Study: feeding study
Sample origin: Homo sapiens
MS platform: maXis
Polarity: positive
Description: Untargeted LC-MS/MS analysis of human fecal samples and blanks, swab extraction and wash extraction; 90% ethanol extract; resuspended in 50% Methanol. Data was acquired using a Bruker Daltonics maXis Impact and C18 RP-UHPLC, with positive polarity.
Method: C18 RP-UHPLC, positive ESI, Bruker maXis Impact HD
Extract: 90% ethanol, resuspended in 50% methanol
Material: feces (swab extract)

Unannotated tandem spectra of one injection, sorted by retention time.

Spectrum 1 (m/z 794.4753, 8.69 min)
M/Z | Relative intensity
----- | -----
794.4712 | 100
759.4618 | 5
758.9695 | 6
758.4606 | 8
255.1108 | 5
237.1031 | 5
137.0520 | 5
131.0649 | 14
123.0362 | 6
117.0871 | 6

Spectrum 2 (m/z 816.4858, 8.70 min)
M/Z | Relative intensity
----- | -----
816.4828 | 100
443.2089 | 4
223.0851 | 5
209.0692 | 5
197.0710 | 7
181.0767 | 5
137.0524 | 7
131.0653 | 10
123.0772 | 5
123.0366 | 8

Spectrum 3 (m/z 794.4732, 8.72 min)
M/Z | Relative intensity
----- | -----
794.4718 | 100
758.9601 | 5
758.4600 | 7
397.1701 | 4
209.0706 | 4
197.0712 | 5
131.0660 | 12
123.0757 | 4
123.0365 | 7
117.0869 | 4

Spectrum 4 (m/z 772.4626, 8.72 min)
M/Z | Relative intensity
----- | -----
772.4584 | 100
736.9530 | 5
736.4493 | 6
209.0692 | 4
197.0706 | 5
181.0765 | 4
157.1163 | 4
137.0523 | 6
131.0650 | 12
123.0365 | 7

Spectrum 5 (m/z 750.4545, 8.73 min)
M/Z | Relative intensity
----- | -----
750.4459 | 100
714.9375 | 8
714.4346 | 5
237.1011 | 6
209.0721 | 5
157.1174 | 4
137.0535 | 5
131.0650 | 11
123.0368 | 5
117.0856 | 7

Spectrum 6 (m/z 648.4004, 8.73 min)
M/Z | Relative intensity
----- | -----
648.4009 | 100
645.7206 | 9
645.3842 | 10
613.3911 | 11
612.8926 | 22
612.3900 | 35
329.1453 | 10
137.0523 | 8
131.0656 | 10
123.0378 | 9

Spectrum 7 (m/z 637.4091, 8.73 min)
M/Z | Relative intensity
----- | -----
635.7075 | 35
635.3688 | 18
329.1455 | 27
295.1426 | 18
237.1009 | 19
209.0695 | 23
189.1070 | 18
137.0527 | 20
131.0652 | 100
123.0362 | 24

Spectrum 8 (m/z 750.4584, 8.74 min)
M/Z | Relative intensity
----- | -----
750.4547 | 100
714.9429 | 5
714.4456 | 8
209.0753 | 5
197.0735 | 4
157.1190 | 5
137.0538 | 5
131.0675 | 9
123.0376 | 7
117.0880 | 6

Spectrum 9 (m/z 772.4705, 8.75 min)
M/Z | Relative intensity
----- | -----
772.4684 | 100
736.9594 | 6
736.4624 | 7
255.1135 | 6
209.0740 | 5
197.0725 | 5
181.0783 | 4
157.1176 | 5
131.0669 | 8
123.0379 | 6

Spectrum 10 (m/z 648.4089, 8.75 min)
M/Z | Relative intensity
----- | -----
648.4071 | 100
645.3879 | 8
613.4031 | 7
612.9044 | 24
612.3972 | 30
329.1508 | 11
197.0743 | 10
181.0804 | 8
131.0672 | 10
123.0394 | 10

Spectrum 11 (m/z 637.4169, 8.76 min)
M/Z | Relative intensity
----- | -----
329.1500 | 30
323.1392 | 16
255.1127 | 17
189.1078 | 13
181.0790 | 16
137.0538 | 15
131.0672 | 100
123.0391 | 16
117.0876 | 14
103.0732 | 13

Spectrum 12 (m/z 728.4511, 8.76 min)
M/Z | Relative intensity
----- | -----
728.4426 | 100
692.4289 | 6
295.1431 | 5
237.1026 | 5
209.0728 | 5
197.0730 | 7
181.0792 | 5
137.0542 | 5
131.0668 | 8
123.0383 | 10

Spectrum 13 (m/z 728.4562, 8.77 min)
M/Z | Relative intensity
----- | -----
728.4532 | 100
692.4427 | 9
385.1809 | 4
253.1008 | 4
209.0775 | 6
197.0765 | 5
195.0970 | 6
137.0551 | 5
131.0680 | 7
123.0402 | 6

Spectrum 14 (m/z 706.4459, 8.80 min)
M/Z | Relative intensity
----- | -----
706.4438 | 100
385.1793 | 6
329.1547 | 7
255.1166 | 7
209.0761 | 7
197.0789 | 8
181.0846 | 6
137.0563 | 10
123.0796 | 7
123.0408 | 9

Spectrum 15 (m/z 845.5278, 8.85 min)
M/Z | Relative intensity
----- | -----
845.5247 | 100
842.4744 | 6
810.0216 | 5
809.5182 | 8
209.0742 | 5
197.0758 | 5
181.0825 | 6
137.0562 | 5
131.0688 | 17
123.0401 | 7

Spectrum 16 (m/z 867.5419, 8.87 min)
M/Z | Relative intensity
----- | -----
867.5375 | 100
864.4866 | 8
832.0272 | 6
237.1097 | 6
209.0784 | 8
181.0828 | 6
137.0562 | 5
131.0687 | 15
123.0771 | 5
123.0402 | 9

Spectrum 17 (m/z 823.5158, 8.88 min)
M/Z | Relative intensity
----- | -----
823.5125 | 100
820.4594 | 4
788.0127 | 4
787.4994 | 6
209.0765 | 5
197.0759 | 5
157.1199 | 5
131.0692 | 12
123.0403 | 6
117.0895 | 4

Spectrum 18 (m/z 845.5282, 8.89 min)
M/Z | Relative intensity
----- | -----
845.5238 | 100
842.4746 | 5
255.1207 | 8
237.1062 | 5
197.0744 | 6
181.0821 | 5
137.0560 | 5
131.0688 | 19
123.0411 | 9
117.0901 | 5

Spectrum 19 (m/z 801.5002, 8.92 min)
M/Z | Relative intensity
----- | -----
801.4979 | 100
798.4464 | 4
765.9948 | 5
765.4907 | 4
237.1068 | 4
209.0753 | 5
197.0756 | 4
137.0572 | 5
131.0690 | 11
123.0391 | 4

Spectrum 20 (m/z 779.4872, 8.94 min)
M/Z | Relative intensity
----- | -----
779.4850 | 100
743.9763 | 4
267.1190 | 4
255.1152 | 4
209.0767 | 6
197.0753 | 5
181.0827 | 5
157.1206 | 4
137.0550 | 4
131.0683 | 7

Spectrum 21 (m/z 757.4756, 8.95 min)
M/Z | Relative intensity
----- | -----
757.4731 | 100
721.4593 | 4
329.1516 | 4
255.1188 | 4
209.0753 | 5
197.0755 | 5
157.1208 | 4
131.0679 | 7
123.0401 | 6
117.0897 | 4

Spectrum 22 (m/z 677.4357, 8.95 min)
M/Z | Relative intensity
----- | -----
677.4358 | 100
674.7517 | 10
674.4175 | 16
674.0889 | 10
641.9285 | 23
641.4246 | 33
329.1508 | 8
209.0750 | 9
131.0676 | 11
123.0401 | 11

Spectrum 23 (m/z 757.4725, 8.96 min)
M/Z | Relative intensity
----- | -----
757.4722 | 100
721.9604 | 5
721.4570 | 5
223.0926 | 5
209.0758 | 5
181.0803 | 6
157.1192 | 5
137.0553 | 6
131.0685 | 8
123.0402 | 6

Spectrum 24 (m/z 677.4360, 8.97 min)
M/Z | Relative intensity
----- | -----
677.4366 | 100
674.7493 | 12
674.4163 | 27
674.0842 | 19
641.9251 | 15
641.4253 | 32
209.0746 | 11
197.0756 | 11
131.0693 | 10
123.0396 | 14

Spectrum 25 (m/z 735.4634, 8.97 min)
M/Z | Relative intensity
----- | -----
735.4568 | 100
733.1136 | 4
415.1904 | 4
255.1158 | 5
197.0757 | 7
175.1308 | 4
137.0555 | 5
131.0693 | 5
123.0402 | 6
117.0885 | 5

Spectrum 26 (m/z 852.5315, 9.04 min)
M/Z | Relative intensity
----- | -----
852.5308 | 100
849.5215 | 3
817.0210 | 4
816.5178 | 5
329.1507 | 3
181.0799 | 4
175.1307 | 4
131.0679 | 17
123.0393 | 5
117.0891 | 5

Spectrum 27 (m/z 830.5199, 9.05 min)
M/Z | Relative intensity
----- | -----
830.5163 | 100
794.5023 | 6
267.1114 | 5
211.0902 | 6
197.0762 | 6
195.0958 | 5
181.0806 | 7
131.0679 | 20
123.0398 | 7
117.0892 | 6

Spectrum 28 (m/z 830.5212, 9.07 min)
M/Z | Relative intensity
----- | -----
830.5162 | 100
795.5084 | 5
795.0075 | 5
794.5068 | 7
223.0908 | 6
209.0752 | 7
197.0751 | 5
137.0554 | 5
131.0687 | 11
123.0396 | 6

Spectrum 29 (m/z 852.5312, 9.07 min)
M/Z | Relative intensity
----- | -----
852.5295 | 100
817.0195 | 5
403.1870 | 5
255.1152 | 4
197.0747 | 5
157.1199 | 5
137.0552 | 5
131.0678 | 8
123.0390 | 5
117.0888 | 4

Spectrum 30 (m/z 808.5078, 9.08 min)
M/Z | Relative intensity
----- | -----
808.5045 | 100
806.5040 | 4
772.5005 | 6
255.1147 | 4
209.0744 | 4
175.1317 | 4
137.0541 | 4
131.0686 | 12
123.0396 | 7
117.0891 | 8

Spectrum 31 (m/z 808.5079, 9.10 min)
M/Z | Relative intensity
----- | -----
808.5050 | 100
772.9905 | 5
772.4929 | 6
329.1534 | 5
197.0758 | 5
181.0815 | 5
157.1201 | 4
137.0543 | 5
131.0679 | 8
123.0404 | 7

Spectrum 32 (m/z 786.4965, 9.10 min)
M/Z | Relative intensity
----- | -----
786.4922 | 100
750.4780 | 7
255.1161 | 5
237.1081 | 6
209.0741 | 7
181.0811 | 9
175.1306 | 5
137.0553 | 4
131.0687 | 9
123.0389 | 6

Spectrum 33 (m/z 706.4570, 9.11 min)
M/Z | Relative intensity
----- | -----
706.4553 | 100
671.4504 | 11
670.9482 | 16
670.4456 | 24
329.1543 | 10
255.1169 | 9
181.0810 | 8
131.0693 | 10
123.0784 | 8
123.0396 | 10

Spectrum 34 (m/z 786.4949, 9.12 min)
M/Z | Relative intensity
----- | -----
786.4923 | 100
750.4808 | 5
237.1053 | 5
209.0751 | 6
181.0811 | 5
157.1202 | 5
137.0542 | 4
131.0687 | 7
123.0396 | 7
117.0904 | 4

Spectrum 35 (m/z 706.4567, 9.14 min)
M/Z | Relative intensity
----- | -----
706.4557 | 100
670.9468 | 14
670.4457 | 26
329.1517 | 10
255.1163 | 11
197.0752 | 13
181.0800 | 10
137.0558 | 8
131.0689 | 10
123.0390 | 9

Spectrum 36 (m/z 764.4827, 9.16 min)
M/Z | Relative intensity
----- | -----
764.4781 | 100
762.8089 | 6
762.4794 | 10
762.1469 | 9
255.1167 | 7
209.0761 | 6
197.0754 | 6
137.0550 | 7
131.0686 | 7
123.0401 | 9

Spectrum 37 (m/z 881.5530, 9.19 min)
M/Z | Relative intensity
----- | -----
881.5503 | 100
879.5448 | 4
878.5450 | 4
846.0386 | 6
845.5318 | 5
255.1165 | 4
181.0818 | 5
131.0681 | 19
123.0395 | 4
117.0887 | 5

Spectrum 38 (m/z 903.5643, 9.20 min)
M/Z | Relative intensity
----- | -----
903.5616 | 100
238.0705 | 5
197.0758 | 5
195.0970 | 6
181.0796 | 5
157.1194 | 7
131.0684 | 22
123.0777 | 5
123.0402 | 10
117.0889 | 5

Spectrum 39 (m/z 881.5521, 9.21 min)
M/Z | Relative intensity
----- | -----
881.5483 | 100
879.5643 | 5
846.0410 | 4
845.5411 | 4
197.0737 | 5
157.1203 | 5
137.0562 | 6
131.0686 | 16
123.0400 | 6
117.0890 | 5

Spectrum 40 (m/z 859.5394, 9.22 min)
M/Z | Relative intensity
----- | -----
859.5361 | 100
858.0107 | 11
823.5246 | 5
267.1146 | 4
209.0728 | 5
195.0951 | 4
137.0549 | 5
131.0680 | 16
123.0393 | 6
117.0901 | 5

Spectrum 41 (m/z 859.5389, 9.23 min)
M/Z | Relative intensity
----- | -----
859.5364 | 100
858.0076 | 7
823.5262 | 6
209.0760 | 5
197.0761 | 5
175.1292 | 5
137.0553 | 5
131.0678 | 11
123.0394 | 7
117.0885 | 5

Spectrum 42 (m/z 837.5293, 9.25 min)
M/Z | Relative intensity
----- | -----
837.5240 | 100
835.5306 | 4
801.5103 | 4
255.1160 | 4
209.0760 | 5
197.0764 | 4
181.0822 | 5
131.0682 | 10
123.0395 | 4
117.0884 | 5

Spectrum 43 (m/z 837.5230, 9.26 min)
M/Z | Relative intensity
----- | -----
837.5220 | 100
802.0149 | 5
801.5118 | 5
255.1168 | 7
223.0895 | 5
209.0751 | 6
197.0739 | 7
137.0542 | 5
131.0674 | 9
123.0387 | 7

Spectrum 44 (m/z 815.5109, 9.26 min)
M/Z | Relative intensity
----- | -----
815.5083 | 100
780.0054 | 4
779.4972 | 5
295.1473 | 5
255.1160 | 5
197.0758 | 5
195.0951 | 5
131.0683 | 8
123.0392 | 8
117.0890 | 6

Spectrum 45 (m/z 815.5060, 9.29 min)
M/Z | Relative intensity
----- | -----
815.5054 | 100
455.2134 | 4
237.1058 | 5
209.0728 | 5
197.0738 | 5
181.0800 | 5
157.1193 | 4
137.0539 | 4
131.0666 | 8
123.0385 | 6

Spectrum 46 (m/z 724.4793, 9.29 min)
M/Z | Relative intensity
----- | -----
255.1145 | 31
253.0971 | 30
251.1198 | 29
223.0907 | 30
209.0726 | 51
197.0749 | 39
181.0783 | 29
137.0542 | 41
131.0667 | 100
123.0380 | 47

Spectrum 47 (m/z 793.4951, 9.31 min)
M/Z | Relative intensity
----- | -----
793.4911 | 100
757.4794 | 8
403.1858 | 4
211.0900 | 5
209.0736 | 6
195.0950 | 5
157.1195 | 6
137.0546 | 6
131.0673 | 9
123.0385 | 4

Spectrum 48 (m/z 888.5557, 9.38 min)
M/Z | Relative intensity
----- | -----
888.5543 | 100
887.0292 | 7
852.5490 | 5
237.1052 | 5
197.0746 | 6
137.0557 | 8
131.0680 | 12
123.0781 | 4
123.0395 | 4
117.0891 | 5

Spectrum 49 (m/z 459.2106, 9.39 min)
M/Z | Relative intensity
----- | -----
269.1327 | 24
255.1154 | 79
197.0748 | 38
183.0581 | 23
181.0812 | 37
165.0501 | 30
137.0940 | 26
137.0536 | 40
123.0777 | 26
123.0395 | 100

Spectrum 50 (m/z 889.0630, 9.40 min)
M/Z | Relative intensity
----- | -----
889.0608 | 100
887.5350 | 14
887.0267 | 14
267.1174 | 5
209.0753 | 7
197.0761 | 5
175.1300 | 5
137.0554 | 5
131.0685 | 13
123.0396 | 7

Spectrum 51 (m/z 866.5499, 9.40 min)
M/Z | Relative intensity
----- | -----
866.5476 | 100
864.4774 | 5
830.5396 | 5
255.1196 | 5
209.0749 | 5
197.0771 | 7
137.0560 | 6
131.0689 | 12
123.0788 | 5
123.0391 | 9

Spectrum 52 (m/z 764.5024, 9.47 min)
M/Z | Relative intensity
----- | -----
764.5005 | 100
762.1493 | 16
761.8156 | 19
761.4753 | 15
728.9902 | 10
728.4920 | 14
209.0770 | 10
131.0685 | 10
123.0803 | 9
123.0420 | 11

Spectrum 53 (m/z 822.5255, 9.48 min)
M/Z | Relative intensity
----- | -----
822.5239 | 100
403.1883 | 7
255.1186 | 7
209.0747 | 6
197.0769 | 5
181.0814 | 6
137.0556 | 6
131.0697 | 8
123.0402 | 7
115.0751 | 5

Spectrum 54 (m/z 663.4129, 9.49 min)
M/Z | Relative intensity
----- | -----
663.4088 | 100
661.4191 | 33
639.4026 | 12
329.1533 | 17
255.1166 | 13
209.0765 | 17
197.0762 | 14
131.0688 | 22
123.0402 | 29
117.0903 | 16

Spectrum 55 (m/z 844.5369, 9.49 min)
M/Z | Relative intensity
----- | -----
844.5364 | 100
842.2228 | 9
443.2198 | 7
237.1086 | 9
209.0762 | 10
197.0769 | 11
181.0816 | 8
157.1203 | 7
137.0556 | 11
123.0401 | 16

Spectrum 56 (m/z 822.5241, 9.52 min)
M/Z | Relative intensity
----- | -----
822.5228 | 100
820.4495 | 14
443.2217 | 12
255.1139 | 12
237.1091 | 13
197.0765 | 17
195.0970 | 15
181.0813 | 15
131.0684 | 13
123.0405 | 31

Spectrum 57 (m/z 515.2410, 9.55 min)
M/Z | Relative intensity
----- | -----
267.1192 | 40
255.1175 | 30
237.1053 | 48
235.1277 | 29
209.0770 | 46
197.0762 | 62
195.0988 | 29
181.0822 | 44
137.0556 | 28
123.0405 | 100

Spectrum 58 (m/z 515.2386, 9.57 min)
M/Z | Relative intensity
----- | -----
325.1571 | 49
271.1102 | 40
255.1153 | 49
237.1059 | 47
209.0749 | 53
197.0749 | 51
195.0968 | 44
181.0805 | 100
123.0799 | 49
123.0396 | 99

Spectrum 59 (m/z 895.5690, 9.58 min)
M/Z | Relative intensity
----- | -----
895.5637 | 100
459.2180 | 6
329.1518 | 5
209.0772 | 5
197.0751 | 6
157.1196 | 6
137.0545 | 8
131.0684 | 10
123.0392 | 9
117.0895 | 5

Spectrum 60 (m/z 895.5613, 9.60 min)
M/Z | Relative intensity
----- | -----
895.5593 | 100
223.0888 | 8
197.0746 | 7
181.0796 | 6
157.1185 | 6
137.0549 | 7
131.0678 | 7
123.0783 | 8
123.0388 | 8
97.0639 | 6

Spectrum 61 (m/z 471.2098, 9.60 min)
M/Z | Relative intensity
----- | -----
267.1189 | 29
255.1129 | 34
237.1025 | 25
209.0732 | 59
193.0793 | 27
181.0794 | 43
137.0935 | 23
137.0541 | 26
123.0772 | 31
123.0385 | 100

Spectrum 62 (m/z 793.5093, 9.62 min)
M/Z | Relative intensity
----- | -----
793.5087 | 100
791.1588 | 8
790.4758 | 9
758.5063 | 7
758.0004 | 9
757.5017 | 9
211.0877 | 6
197.0748 | 7
131.0668 | 11
123.0388 | 10

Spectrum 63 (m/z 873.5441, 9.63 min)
M/Z | Relative intensity
----- | -----
873.5437 | 100
281.1294 | 7
237.1048 | 7
197.0739 | 8
195.0952 | 6
181.0804 | 6
157.1185 | 7
137.0525 | 8
131.0669 | 7
123.0386 | 11

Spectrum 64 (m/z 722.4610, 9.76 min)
M/Z | Relative intensity
----- | -----
722.4572 | 100
719.4556 | 12
329.1526 | 20
255.1167 | 22
237.1074 | 12
211.0905 | 12
209.0757 | 21
181.0830 | 12
137.0555 | 24
123.0401 | 23

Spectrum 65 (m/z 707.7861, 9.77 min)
M/Z | Relative intensity
----- | -----
707.7802 | 100
329.1532 | 18
255.1144 | 14
209.0764 | 11
197.0752 | 12
195.0968 | 10
181.0818 | 14
131.0699 | 14
123.0395 | 14
117.0894 | 14

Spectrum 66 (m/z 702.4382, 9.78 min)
M/Z | Relative intensity
----- | -----
702.4357 | 100
678.4290 | 20
678.0922 | 27
329.1505 | 23
255.1158 | 22
209.0752 | 27
197.0755 | 22
131.0679 | 24
123.0395 | 35
117.0895 | 23

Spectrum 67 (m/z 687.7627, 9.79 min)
M/Z | Relative intensity
----- | -----
687.7596 | 100
329.1534 | 22
255.1153 | 16
237.1072 | 18
209.0753 | 18
197.0756 | 17
195.0960 | 18
181.0816 | 18
137.0548 | 16
123.0399 | 37

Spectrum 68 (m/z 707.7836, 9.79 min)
M/Z | Relative intensity
----- | -----
707.7800 | 100
329.1519 | 14
255.1183 | 15
209.0751 | 18
181.0813 | 15
175.1311 | 17
137.0542 | 19
131.0684 | 20
123.0399 | 25
117.0884 | 18

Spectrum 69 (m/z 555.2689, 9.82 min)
M/Z | Relative intensity
----- | -----
555.2672 | 38
552.6242 | 64
295.1463 | 58
251.1201 | 58
237.1048 | 66
209.0740 | 54
197.0747 | 55
181.0807 | 51
137.0560 | 47
123.0391 | 100

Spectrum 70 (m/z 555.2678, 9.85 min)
M/Z | Relative intensity
----- | -----
552.6277 | 100
295.1111 | 46
267.1129 | 46
251.1232 | 51
237.1058 | 63
223.0887 | 48
193.0799 | 56
181.0812 | 74
137.0552 | 49
123.0397 | 89

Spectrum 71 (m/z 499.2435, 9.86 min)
M/Z | Relative intensity
----- | -----
267.1166 | 44
255.1153 | 43
251.1232 | 35
237.1055 | 74
223.0904 | 37
209.0751 | 50
195.0963 | 45
181.0810 | 62
123.0786 | 38
123.0396 | 100

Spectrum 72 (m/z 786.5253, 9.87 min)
M/Z | Relative intensity
----- | -----
786.5265 | 100
267.1158 | 8
237.1071 | 7
223.0901 | 7
209.0761 | 7
197.0761 | 6
181.0820 | 8
137.0556 | 7
123.0386 | 10
117.0903 | 7

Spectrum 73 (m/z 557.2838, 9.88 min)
M/Z | Relative intensity
----- | -----
311.1407 | 51
295.1501 | 64
255.1151 | 60
237.1055 | 50
209.0741 | 67
197.0752 | 50
195.0951 | 53
181.0816 | 100
137.0553 | 78
123.0402 | 63

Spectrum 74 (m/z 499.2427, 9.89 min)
M/Z | Relative intensity
----- | -----
255.1159 | 33
253.0997 | 34
251.1217 | 36
237.1046 | 40
197.0754 | 47
195.0969 | 50
181.0807 | 51
137.0571 | 33
123.0792 | 45
123.0403 | 100

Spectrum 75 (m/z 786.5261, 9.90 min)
M/Z | Relative intensity
----- | -----
786.5244 | 100
267.1168 | 9
255.1147 | 9
211.0904 | 10
209.0756 | 13
197.0752 | 15
195.0957 | 9
181.0788 | 9
123.0396 | 19
117.0887 | 12

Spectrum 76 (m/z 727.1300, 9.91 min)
M/Z | Relative intensity
----- | -----
727.1254 | 100
329.1524 | 10
237.1053 | 14
197.0762 | 12
181.0797 | 11
175.1291 | 15
137.0551 | 12
131.0683 | 13
123.0393 | 22
117.0891 | 13

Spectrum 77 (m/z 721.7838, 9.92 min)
M/Z | Relative intensity
----- | -----
721.7818 | 100
697.7749 | 22
697.4379 | 16
329.1525 | 12
197.0759 | 12
175.1299 | 15
137.0555 | 15
131.0681 | 20
123.0393 | 18
117.0885 | 17

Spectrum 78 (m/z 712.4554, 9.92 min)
M/Z | Relative intensity
----- | -----
712.4482 | 100
329.1529 | 11
209.0748 | 14
197.0751 | 10
195.0949 | 8
181.0804 | 9
175.1295 | 14
137.0548 | 12
131.0688 | 15
123.0394 | 17

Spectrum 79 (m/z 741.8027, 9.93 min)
M/Z | Relative intensity
----- | -----
741.7983 | 100
385.1740 | 15
381.1810 | 15
255.1171 | 18
209.0755 | 18
197.0747 | 17
195.0954 | 14
181.0812 | 16
137.0547 | 15
123.0402 | 25

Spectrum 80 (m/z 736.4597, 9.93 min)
M/Z | Relative intensity
----- | -----
736.4578 | 100
237.1066 | 16
209.0754 | 26
195.0970 | 15
175.1324 | 17
137.0564 | 16
131.0678 | 20
123.0389 | 25
117.0885 | 26
115.0734 | 16

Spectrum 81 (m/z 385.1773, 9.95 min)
M/Z | Relative intensity
----- | -----
255.1163 | 100
197.0772 | 26
183.0611 | 48
181.0818 | 25
179.0640 | 27
139.0722 | 33
137.0547 | 27
123.0783 | 59
123.0391 | 55
121.0613 | 26

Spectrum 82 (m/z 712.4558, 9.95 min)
M/Z | Relative intensity
----- | -----
712.4507 | 100
381.1832 | 9
329.1482 | 9
237.1065 | 9
197.0766 | 9
181.0806 | 12
137.0552 | 10
131.0679 | 9
123.0396 | 11
117.0900 | 15

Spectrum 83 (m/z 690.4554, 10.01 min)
M/Z | Relative intensity
----- | -----
690.4601 | 100
688.1060 | 17
385.1791 | 17
329.1519 | 35
255.1173 | 24
209.0753 | 21
197.0746 | 18
181.0807 | 22
123.0787 | 21
123.0397 | 29

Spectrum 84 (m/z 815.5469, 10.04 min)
M/Z | Relative intensity
----- | -----
815.5479 | 100
813.4145 | 4
255.1154 | 5
237.1060 | 5
209.0772 | 5
181.0811 | 5
175.1309 | 5
137.0553 | 8
123.0401 | 8
117.0897 | 8

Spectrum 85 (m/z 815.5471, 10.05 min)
M/Z | Relative intensity
----- | -----
815.5486 | 100
443.2185 | 4
237.1061 | 4
209.0750 | 4
197.0763 | 4
181.0828 | 5
175.1314 | 5
137.0554 | 5
123.0407 | 8
117.0892 | 5

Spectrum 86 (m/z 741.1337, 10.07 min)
M/Z | Relative intensity
----- | -----
741.1308 | 100
717.1248 | 17
716.7877 | 18
255.1184 | 16
237.1058 | 15
209.0761 | 17
137.0562 | 17
131.0675 | 23
123.0398 | 20
117.0893 | 19

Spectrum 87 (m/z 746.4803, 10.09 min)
M/Z | Relative intensity
----- | -----
746.4756 | 100
385.1783 | 12
329.1530 | 12
255.1168 | 16
237.1064 | 12
197.0752 | 10
195.0974 | 11
181.0802 | 12
175.1319 | 10
123.0404 | 17

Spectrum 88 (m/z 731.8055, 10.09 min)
M/Z | Relative intensity
----- | -----
731.7993 | 100
387.1944 | 9
329.1515 | 11
255.1161 | 11
209.0760 | 12
197.0754 | 9
175.1311 | 9
131.0687 | 8
123.0402 | 18
117.0889 | 15

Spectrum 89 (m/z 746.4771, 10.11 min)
M/Z | Relative intensity
----- | -----
746.4759 | 100
387.1932 | 12
329.1523 | 15
255.1182 | 18
209.0762 | 11
197.0761 | 12
175.1309 | 12
137.0551 | 14
123.0403 | 16
117.0894 | 12

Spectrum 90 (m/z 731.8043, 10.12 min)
M/Z | Relative intensity
----- | -----
731.8007 | 100
369.1829 | 8
329.1513 | 12
295.1478 | 8
255.1186 | 13
197.0759 | 14
181.0829 | 9
175.1312 | 8
137.0554 | 10
123.0399 | 15

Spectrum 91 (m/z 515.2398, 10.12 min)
M/Z | Relative intensity
----- | -----
325.1557 | 37
267.1178 | 38
237.1071 | 51
209.0757 | 49
197.0762 | 55
195.0964 | 48
181.0790 | 67
137.0555 | 51
123.0799 | 36
123.0399 | 100

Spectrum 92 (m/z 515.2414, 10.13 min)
M/Z | Relative intensity
----- | -----
255.1185 | 43
237.1059 | 64
209.0745 | 62
197.0750 | 63
195.0963 | 46
193.0809 | 39
181.0800 | 67
137.0562 | 50
123.0794 | 48
123.0393 | 100

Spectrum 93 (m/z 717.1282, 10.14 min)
M/Z | Relative intensity
----- | -----
717.1262 | 100
715.5324 | 10
329.1521 | 14
255.1165 | 16
237.1070 | 14
209.0763 | 15
197.0750 | 15
181.0828 | 12
137.0542 | 10
123.0397 | 19

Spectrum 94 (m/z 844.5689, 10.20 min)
M/Z | Relative intensity
----- | -----
844.5679 | 100
255.1177 | 4
209.0762 | 5
197.0770 | 4
175.1290 | 4
137.0556 | 4
123.0788 | 3
123.0402 | 5
117.0889 | 5
115.0730 | 3

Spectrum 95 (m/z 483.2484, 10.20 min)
M/Z | Relative intensity
----- | -----
483.2513 | 55
295.1488 | 40
237.1062 | 80
223.0897 | 38
209.0751 | 74
181.0814 | 55
179.0637 | 44
137.0548 | 40
123.0789 | 53
123.0396 | 100

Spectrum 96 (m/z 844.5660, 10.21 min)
M/Z | Relative intensity
----- | -----
844.5688 | 100
255.1162 | 4
209.0758 | 5
197.0757 | 4
181.0803 | 4
175.1312 | 4
137.0553 | 4
123.0780 | 3
123.0394 | 5
117.0898 | 5

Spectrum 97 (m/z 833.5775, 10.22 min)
M/Z | Relative intensity
----- | -----
505.3269 | 59
447.2859 | 49
389.2475 | 44
255.1168 | 59
233.1706 | 47
175.1311 | 100
131.0691 | 48
123.0402 | 64
117.0892 | 98
115.0737 | 42

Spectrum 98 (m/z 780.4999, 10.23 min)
M/Z | Relative intensity
----- | -----
780.4957 | 100
223.0915 | 7
209.0760 | 8
197.0759 | 7
181.0810 | 8
175.1298 | 7
137.0551 | 8
131.0679 | 7
123.0392 | 14
117.0896 | 12

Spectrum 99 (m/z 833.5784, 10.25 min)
M/Z | Relative intensity
----- | -----
447.2859 | 44
389.2444 | 47
255.1162 | 44
197.0762 | 39
175.1298 | 100
137.0554 | 66
131.0688 | 48
123.0399 | 49
117.0894 | 76
115.0741 | 42

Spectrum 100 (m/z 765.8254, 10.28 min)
M/Z | Relative intensity
----- | -----
765.8204 | 100
329.1547 | 8
255.1168 | 8
237.1068 | 9
195.0957 | 10
181.0836 | 9
175.1318 | 12
137.0559 | 8
123.0397 | 16
117.0899 | 12
